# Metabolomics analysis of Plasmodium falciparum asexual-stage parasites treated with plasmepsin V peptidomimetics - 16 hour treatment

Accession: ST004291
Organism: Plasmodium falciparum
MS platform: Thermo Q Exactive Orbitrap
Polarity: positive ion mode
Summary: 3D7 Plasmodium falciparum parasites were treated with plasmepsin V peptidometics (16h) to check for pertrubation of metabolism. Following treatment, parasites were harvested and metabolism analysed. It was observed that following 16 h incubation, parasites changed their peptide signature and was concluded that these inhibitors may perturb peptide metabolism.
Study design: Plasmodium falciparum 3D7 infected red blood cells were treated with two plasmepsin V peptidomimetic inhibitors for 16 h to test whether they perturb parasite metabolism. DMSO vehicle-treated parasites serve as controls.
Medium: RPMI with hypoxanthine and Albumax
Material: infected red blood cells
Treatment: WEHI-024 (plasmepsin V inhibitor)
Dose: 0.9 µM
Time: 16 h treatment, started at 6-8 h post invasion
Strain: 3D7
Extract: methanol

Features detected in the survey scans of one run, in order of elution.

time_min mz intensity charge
13.57 233.113 5.3e4 -
13.57 211.133 3.3e4 -
13.58 219.047 2.0e5 -
13.58 300.204 9.5e4 -
13.58 162.112 8.4e4 -
13.58 695.085 7.3e4 -
13.58 187.108 7.2e4 -
13.58 131.118 6.7e4 -
13.58 462.850 6.4e4 -
13.58 332.257 5.9e4 -
13.58 213.178 5.7e4 -
13.58 128.070 5.6e4 -
13.58 294.207 5.4e4 -
13.58 227.050 3.5e4 -
13.60 212.067 7.1e4 -
13.60 177.091 5.7e4 -
13.60 252.074 5.6e4 -
13.60 160.181 3.5e4 -
13.62 725.055 6.2e4 -
13.62 212.174 5.2e4 -
13.62 714.063 5.1e4 -
13.62 168.069 4.6e4 -
13.62 353.119 4.1e4 -
13.62 587.228 3.9e4 -
13.63 243.024 7.1e4 -
13.63 340.328 6.1e4 -
13.63 490.250 4.9e4 -
13.65 212.129 1.3e5 -
13.65 740.026 1.0e5 -
13.65 99.044 8.0e4 -
13.65 183.114 7.5e4 -
13.65 462.349 6.0e4 -
13.65 338.182 4.6e4 -
13.66 100.112 9.5e4 -
13.66 212.122 7.7e4 -
13.66 472.376 7.3e4 -
13.66 906.129 6.0e4 -
13.66 257.003 5.8e4 -
13.66 272.977 5.1e4 -
13.68 340.216 1.2e5 -
